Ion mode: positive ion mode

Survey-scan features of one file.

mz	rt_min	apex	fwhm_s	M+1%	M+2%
609.610	15.07	1.7e1	4	-	-
588.554	15.07	1.6e1	3	-	-
656.620	15.07	1.5e1	3	-	-
525.531	15.07	1.3e1	4	-	-
304.971	15.07	1.2e1	3	-	-
110.971	15.07	1.1e1	4	-	-
149.023	15.07	1.0e1	6	-	-
314.271	15.08	2.8e1	3	-	-
554.435	15.08	2.5e1	4	-	-
526.531	15.08	2.5e1	8	-	-
523.498	15.08	1.4e1	7	-	-
927.223	15.08	1.4e1	9	-	-
628.579	15.08	1.4e1	6	-	-
273.168	15.08	1.2e1	5	-	-
223.992	15.09	3.7e1	12	-	-
536.521	15.09	3.6e1	10	-	-
542.205	15.09	2.2e1	9	-	-
670.631	15.09	1.7e1	5	-	-
704.708	15.09	1.4e1	6	-	-
185.986	15.09	1.2e1	3	-	-
470.460	15.09	1.1e1	5	-	-
113.965	15.09	2.9e1	11	-	-
624.641	15.09	2.3e1	4	-	-
554.420	15.09	2.2e1	7	-	-
537.516	15.09	1.5e1	3	-	-
124.965	15.09	1.5e1	9	-	-
575.528	15.09	1.4e1	4	-	-
492.455	15.09	1.2e1	4	-	-
509.272	15.09	1.2e1	3	-	-
109.518	15.09	1.1e1	17	-	-
183.969	15.09	1.1e1	4	-	-
714.692	15.09	1.0e1	4	-	-
144.985	15.10	4.4e1	5	-	-
244.886	15.10	3.0e1	3	-	-
117.961	15.10	2.8e1	7	-	-
313.904	15.10	1.9e1	9	-	-
583.592	15.10	1.6e1	6	-	-
338.337	15.10	1.0e1	3	-	-
645.605	15.10	9.1e0	5	-	-
453.781	15.11	3.9e1	11	-	-
522.497	15.11	3.7e1	5	-	-
596.621	15.11	3.1e1	5	-	-
494.461	15.11	3.0e1	8	-	-
603.420	15.11	2.3e1	5	57	-
494.810	15.11	1.9e1	5	-	-
651.632	15.11	1.6e1	4	-	-
690.695	15.11	1.4e1	5	-	-
570.597	15.11	1.4e1	5	-	-
514.535	15.11	1.3e1	4	-	-
154.970	15.11	1.3e1	5	-	-
507.475	15.11	1.2e1	10	-	-
111.695	15.11	9.2e0	4	-	-
245.882	15.12	4.9e1	6	-	-
256.915	15.12	3.1e1	11	-	-
636.637	15.12	3.1e1	10	-	-
286.914	15.12	2.6e1	4	-	-
586.542	15.12	2.5e1	3	-	-
551.524	15.12	2.4e1	5	-	-
167.989	15.12	2.0e1	12	-	-
547.497	15.12	1.4e1	4	-	-
110.018	15.13	3.0e1	30	-	-
447.246	15.13	2.4e1	11	-	-
664.668	15.13	1.9e1	6	-	-
615.559	15.13	1.7e1	4	-	-
704.677	15.13	1.5e1	6	-	-
661.649	15.13	1.1e1	2	-	-
250.858	15.13	9.1e0	4	-	-
114.015	15.14	3.5e1	29	-	-
467.276	15.14	2.5e1	14	-	-
496.476	15.14	2.4e1	2	-	-
529.257	15.14	2.4e1	4	-	-
634.617	15.14	2.2e1	7	-	-
633.612	15.14	1.9e1	6	-	-
558.507	15.14	1.8e1	6	-	-
639.143	15.14	1.3e1	5	-	-
101.507	15.14	4.2e1	33	-	-
138.981	15.14	3.1e1	20	-	-
508.480	15.14	3.1e1	5	-	-
500.512	15.14	1.7e1	5	-	-
651.650	15.14	1.4e1	3	-	-
369.285	15.14	1.2e1	5	-	-
111.641	15.14	9.4e0	5	-	-
245.878	15.15	3.8e1	3	-	-
548.520	15.15	3.3e1	10	-	-
626.643	15.15	1.2e1	9	-	-
622.635	15.16	3.5e1	4	-	-
559.373	15.16	3.4e1	6	-	-
534.505	15.16	3.4e1	23	-	-
554.425	15.16	3.3e1	5	-	-
632.604	15.16	3.1e1	7	-	-
650.657	15.16	2.3e1	11	-	-
591.560	15.16	2.1e1	9	-	-
691.465	15.16	1.7e1	4	-	-
636.651	15.17	3.0e1	5	-	-
498.493	15.17	2.7e1	3	-	-
619.608	15.17	2.2e1	7	-	-
605.587	15.17	2.1e1	7	-	-
580.208	15.17	1.4e1	13	-	-
528.531	15.17	1.3e1	6	-	-
223.991	15.18	4.3e1	5	-	-
620.608	15.18	3.9e1	6	-	-
592.576	15.18	3.4e1	7	-	-
608.606	15.18	2.9e1	8	-	-
595.586	15.18	1.9e1	4	-	-
661.633	15.18	1.5e1	3	-	-
541.556	15.18	1.4e1	5	-	-
188.980	15.18	1.4e1	4	-	-
112.088	15.18	1.2e1	8	-	-
559.510	15.18	1.0e1	5	-	-
291.889	15.18	1.0e1	7	-	-
223.988	15.19	4.4e1	19	-	-
522.505	15.19	3.5e1	6	-	-
482.469	15.19	2.4e1	3	-	-
652.672	15.19	2.3e1	4	-	-
158.965	15.19	2.1e1	4	-	-
207.014	15.19	2.0e1	3	-	-
715.199	15.19	1.8e1	5	-	-
539.527	15.19	1.7e1	6	-	-
641.125	15.19	1.4e1	6	-	-
540.418	15.19	1.0e1	4	-	-
178.996	15.19	1.0e1	5	-	-
611.628	15.19	1.0e1	4	-	-
541.209	15.20	5.3e1	6	-	-
245.882	15.20	4.5e1	16	-	-
101.009	15.20	4.1e1	34	-	-
543.200	15.20	2.5e1	10	-	-
113.515	15.20	2.2e1	15	-	-
574.542	15.20	2.1e1	6	-	-
525.527	15.20	1.9e1	4	-	-
102.506	15.20	1.7e1	11	-	-
478.439	15.20	1.4e1	3	-	-
131.531	15.20	9.1e0	7	-	-
552.546	15.20	4.3e1	17	-	-
453.789	15.20	3.7e1	4	-	-
581.583	15.20	1.9e1	8	-	-
530.479	15.20	1.3e1	3	-	-
284.909	15.21	4.3e1	15	-	-
554.563	15.21	3.3e1	5	-	-
537.524	15.21	2.5e1	5	-	-
561.522	15.21	1.6e1	8	-	-
567.557	15.21	1.4e1	4	-	-
285.906	15.21	1.4e1	5	-	-
187.989	15.21	1.1e1	7	-	-
582.220	15.21	9.1e0	3	-	-
522.494	15.22	4.5e1	4	-	-
576.543	15.22	3.1e1	6	-	-
146.978	15.22	2.8e1	3	-	-
647.437	15.22	2.2e1	5	-	-
101.967	15.22	1.6e1	14	-	-
643.613	15.22	1.4e1	5	-	-
609.193	15.22	1.2e1	4	-	-
515.356	15.23	5.1e1	6	-	-
576.552	15.23	3.8e1	7	-	-
100.958	15.23	2.8e1	22	-	-
588.540	15.23	2.6e1	6	-	-
156.993	15.23	2.4e1	8	-	-
137.967	15.23	1.7e1	9	-	-
124.964	15.23	1.7e1	15	-	-
244.888	15.23	1.6e1	3	-	-
647.618	15.23	1.5e1	3	-	-
542.566	15.23	1.4e1	7	-	-
608.619	15.24	3.9e1	6	-	-
606.601	15.24	3.6e1	7	-	-
532.489	15.24	2.4e1	17	-	-
485.286	15.24	2.2e1	6	-	-
539.197	15.24	2.1e1	5	-	-
579.564	15.24	2.0e1	5	-	-
480.453	15.24	1.9e1	4	-	-
451.784	15.24	1.5e1	6	-	-
609.193	15.24	1.2e1	4	-	-
580.210	15.24	1.1e1	5	-	-
313.909	15.25	1.8e1	5	-	-
587.538	15.25	1.5e1	5	-	-
620.619	15.25	3.1e1	2	-	-
532.476	15.25	2.5e1	8	-	-
551.538	15.25	2.2e1	21	-	-
625.644	15.25	1.6e1	5	-	-
369.302	15.25	1.4e1	8	-	-
572.515	15.26	2.7e1	5	-	-
140.961	15.26	2.5e1	6	-	-
616.578	15.26	2.5e1	5	-	-
674.664	15.26	2.1e1	7	-	-
124.967	15.26	1.4e1	7	-	-
545.481	15.26	1.1e1	4	-	-
574.532	15.27	3.2e1	6	-	-
630.600	15.27	2.5e1	9	-	-
581.585	15.27	2.1e1	6	-	-
603.407	15.27	1.7e1	12	-	-
583.596	15.27	1.3e1	5	-	-
399.314	15.27	1.1e1	5	-	-
516.346	15.27	1.1e1	5	-	-
610.629	15.28	3.6e1	11	-	-
146.981	15.28	2.9e1	14	-	-
602.561	15.28	2.7e1	8	-	-
314.282	15.28	1.9e1	3	-	-
514.533	15.28	1.5e1	4	-	-
673.644	15.28	1.3e1	6	-	-
700.662	15.28	1.2e1	2	-	-
578.558	15.29	3.6e1	7	-	-
644.606	15.29	3.5e1	4	-	-
